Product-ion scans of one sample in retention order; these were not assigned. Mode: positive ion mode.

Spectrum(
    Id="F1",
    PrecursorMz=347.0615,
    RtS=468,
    mz=[332.054, 314.039, 286.051, 314.095, 333.055, 203.053, 151.070, 233.102, 271.126, 258.073, 317.060, 331.062, 287.046, 201.093],
    intensity=[1000, 835, 373, 330, 275, 214, 205, 199, 193, 190, 187, 187, 184, 177]
)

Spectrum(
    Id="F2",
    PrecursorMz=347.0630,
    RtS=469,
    mz=[332.050, 314.045, 286.047, 258.048, 332.110, 333.057, 315.036, 229.125, 334.053, 241.145, 137.020, 213.120, 71.059, 239.103],
    intensity=[1000, 610, 528, 269, 232, 203, 190, 167, 134, 129, 127, 127, 117, 104]
)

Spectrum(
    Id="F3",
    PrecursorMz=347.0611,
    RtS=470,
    mz=[332.052, 314.041, 286.047, 258.054, 227.121, 315.052, 227.159, 333.052, 281.215, 253.133, 332.139, 209.091, 215.103, 345.058],
    intensity=[1000, 506, 397, 232, 175, 160, 151, 151, 148, 137, 137, 130, 124, 123]
)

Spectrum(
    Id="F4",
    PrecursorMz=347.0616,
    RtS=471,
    mz=[314.043, 332.052, 333.056, 286.050, 332.101, 137.065, 297.050, 127.116, 197.102, 216.108, 219.099, 201.129, 258.056, 333.117],
    intensity=[1000, 917, 498, 418, 412, 378, 292, 258, 249, 237, 231, 225, 221, 218]
)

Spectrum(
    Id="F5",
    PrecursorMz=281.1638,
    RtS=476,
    mz=[177.092, 159.082, 137.060, 189.089, 227.144, 163.077, 160.081, 171.079, 245.156, 178.095, 129.069, 157.108, 203.109, 143.095],
    intensity=[1000, 441, 434, 309, 198, 184, 144, 133, 130, 117, 102, 98, 95, 91]
)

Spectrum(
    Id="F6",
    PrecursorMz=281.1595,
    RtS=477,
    mz=[177.091, 137.061, 159.079, 189.093, 151.077, 171.083, 145.058, 227.142, 175.075, 231.136, 185.100, 163.073, 143.087, 190.095],
    intensity=[1000, 452, 374, 227, 154, 153, 137, 135, 134, 120, 116, 115, 113, 112]
)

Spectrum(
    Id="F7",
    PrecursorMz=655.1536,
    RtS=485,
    mz=[317.064, 177.055, 318.069, 339.109, 178.053, 321.111, 179.072, 145.040, 309.112],
    intensity=[1000, 488, 180, 76, 76, 43, 42, 39, 38]
)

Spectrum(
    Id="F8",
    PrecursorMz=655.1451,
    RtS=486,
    mz=[317.067, 177.054, 318.066, 339.105, 178.061, 321.113, 494.185, 319.078, 322.081],
    intensity=[1000, 441, 157, 89, 54, 43, 33, 32, 31]
)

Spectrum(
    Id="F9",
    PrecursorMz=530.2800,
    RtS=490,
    mz=[333.207, 315.194, 334.212, 177.093, 351.215, 231.129, 175.075, 191.103, 352.229, 127.109, 217.123, 297.186, 280.188, 219.140],
    intensity=[1000, 488, 213, 199, 191, 111, 84, 82, 74, 66, 66, 64, 60, 58]
)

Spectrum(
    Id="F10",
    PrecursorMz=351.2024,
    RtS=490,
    mz=[177.092, 229.121, 175.075, 137.058, 157.066, 191.103, 189.090, 178.091, 231.134, 213.127, 159.082, 127.113, 227.139, 201.088],
    intensity=[1000, 818, 352, 351, 347, 304, 266, 218, 216, 185, 172, 172, 163, 156]
)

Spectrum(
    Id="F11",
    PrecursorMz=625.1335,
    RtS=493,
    mz=[317.062, 147.044, 318.069, 317.113, 287.057, 288.057, 319.127, 452.783, 291.329],
    intensity=[1000, 329, 218, 177, 151, 119, 54, 52, 50]
)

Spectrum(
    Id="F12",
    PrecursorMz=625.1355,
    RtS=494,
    mz=[317.066, 147.044, 318.077, 287.061, 309.087, 165.049],
    intensity=[1000, 460, 167, 98, 60, 55]
)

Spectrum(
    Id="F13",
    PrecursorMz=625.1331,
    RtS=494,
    mz=[317.067, 318.066, 287.057, 147.048, 177.051, 318.123, 291.083, 309.112, 339.104, 321.066, 291.147],
    intensity=[1000, 193, 135, 99, 88, 65, 61, 58, 56, 49, 45]
)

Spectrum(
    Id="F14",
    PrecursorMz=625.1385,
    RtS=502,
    mz=[177.055, 287.048, 178.062, 339.103, 321.110, 317.068, 329.063, 147.035, 340.107, 145.020, 322.117, 288.071, 313.082],
    intensity=[1000, 194, 112, 103, 99, 72, 67, 58, 56, 51, 38, 35, 33]
)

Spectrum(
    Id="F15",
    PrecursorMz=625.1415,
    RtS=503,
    mz=[177.055, 178.059, 287.055, 339.111, 145.027, 321.098, 288.060, 339.173, 317.068, 318.073, 195.065],
    intensity=[1000, 138, 117, 98, 62, 59, 44, 43, 30, 27, 24]
)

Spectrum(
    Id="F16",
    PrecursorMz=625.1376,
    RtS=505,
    mz=[177.054, 287.056, 178.058, 147.042, 339.106, 321.097, 195.067, 340.103, 149.064, 177.168, 109.025, 288.068, 145.029, 317.076],
    intensity=[1000, 176, 139, 107, 74, 54, 47, 39, 26, 24, 24, 21, 21, 21]
)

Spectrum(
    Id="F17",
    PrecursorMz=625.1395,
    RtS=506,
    mz=[177.055, 147.043, 287.053, 321.092, 178.059, 339.117, 317.070, 288.061, 148.047, 123.076, 339.214, 321.175, 340.112, 404.166],
    intensity=[1000, 268, 167, 121, 117, 92, 63, 60, 33, 32, 31, 30, 29, 29]
)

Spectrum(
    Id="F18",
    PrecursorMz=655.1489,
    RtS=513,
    mz=[177.054, 317.059, 339.106, 321.103, 178.059, 145.025, 340.120, 207.069, 317.135, 343.198, 324.091],
    intensity=[1000, 163, 118, 103, 86, 86, 57, 50, 46, 38, 34]
)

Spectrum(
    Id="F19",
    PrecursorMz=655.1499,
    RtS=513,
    mz=[177.054, 317.064, 178.059, 339.107, 321.095, 195.068, 322.091, 207.063],
    intensity=[1000, 202, 112, 101, 64, 52, 35, 30]
)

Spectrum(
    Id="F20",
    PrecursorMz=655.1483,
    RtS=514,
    mz=[177.053, 317.061, 339.102, 321.099, 178.056, 117.032, 207.065, 340.106, 331.214, 145.032, 318.069, 339.178, 187.088, 318.115],
    intensity=[1000, 177, 134, 83, 75, 56, 41, 40, 37, 29, 29, 27, 24, 24]
)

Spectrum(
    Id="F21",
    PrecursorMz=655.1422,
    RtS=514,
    mz=[177.054, 317.069, 339.103, 321.099, 178.062, 145.027, 195.061, 322.097, 339.309, 169.883, 343.142, 340.170, 510.772],
    intensity=[1000, 155, 145, 118, 81, 69, 53, 40, 31, 30, 27, 24, 23]
)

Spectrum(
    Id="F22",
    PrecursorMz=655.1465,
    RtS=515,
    mz=[177.054, 317.062, 339.111, 178.056, 321.099, 291.140, 145.025, 318.074],
    intensity=[1000, 174, 102, 88, 62, 28, 26, 22]
)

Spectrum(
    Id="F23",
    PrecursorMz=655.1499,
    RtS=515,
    mz=[177.056, 339.103, 178.061, 321.090, 317.066, 178.097, 340.137, 145.028, 318.065, 207.079, 340.109, 620.385],
    intensity=[1000, 195, 161, 105, 95, 51, 40, 39, 39, 37, 32, 30]
)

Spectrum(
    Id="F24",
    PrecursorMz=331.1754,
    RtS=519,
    mz=[109.101, 241.118, 187.065, 67.054, 157.063, 199.111, 171.079, 253.125, 203.098, 223.105, 229.119, 207.131, 203.066, 227.101],
    intensity=[1000, 207, 152, 139, 121, 97, 86, 83, 80, 71, 71, 64, 63, 63]
)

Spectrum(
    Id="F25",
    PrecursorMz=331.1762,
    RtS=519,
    mz=[109.100, 241.120, 67.053, 110.107, 229.121, 297.198, 157.066, 223.107, 81.069, 195.115, 83.080, 189.127, 271.179, 121.095],
    intensity=[1000, 148, 143, 116, 95, 91, 87, 83, 78, 72, 68, 62, 53, 52]
)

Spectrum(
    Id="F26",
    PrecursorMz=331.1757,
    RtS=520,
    mz=[109.102, 110.106, 241.127, 67.057, 81.068, 223.116, 229.117, 295.174, 94.073, 242.128, 95.091, 175.076, 189.093, 230.126],
    intensity=[1000, 204, 125, 117, 91, 88, 83, 78, 77, 68, 67, 66, 64, 63]
)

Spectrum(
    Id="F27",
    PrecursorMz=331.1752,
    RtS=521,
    mz=[109.101, 67.053, 241.125, 223.110, 81.067, 195.115, 69.072, 227.092, 237.124, 143.078, 175.072, 207.083, 229.147, 182.859],
    intensity=[1000, 195, 130, 98, 63, 63, 58, 53, 50, 50, 49, 49, 46, 45]
)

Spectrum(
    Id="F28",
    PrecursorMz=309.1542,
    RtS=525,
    mz=[177.090, 159.080, 137.059, 151.073, 163.076, 178.098, 171.102, 189.091, 191.102, 173.097, 101.056, 107.083, 165.095, 227.155],
    intensity=[1000, 221, 208, 143, 134, 128, 106, 102, 89, 81, 64, 63, 60, 59]
)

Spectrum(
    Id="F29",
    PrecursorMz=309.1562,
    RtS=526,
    mz=[177.091, 159.079, 137.058, 163.079, 178.092, 189.091, 231.132, 151.075, 107.089, 131.084, 191.109, 173.112, 160.084, 157.061],
    intensity=[1000, 340, 286, 170, 167, 129, 114, 81, 77, 74, 68, 66, 58, 51]
)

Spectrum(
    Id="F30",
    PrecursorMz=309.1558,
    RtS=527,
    mz=[177.092, 137.060, 159.079, 163.075, 178.094, 231.135, 151.074, 191.104, 189.089, 175.075, 131.084, 213.129, 101.059, 231.100],
    intensity=[1000, 198, 193, 141, 131, 87, 86, 81, 75, 69, 69, 55, 48, 46]
)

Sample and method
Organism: Eremophila canaliculata
Acquired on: micrOTOF-Q II
Material: leaf extract
Setting: eremean
Phylogenetic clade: h12
Project: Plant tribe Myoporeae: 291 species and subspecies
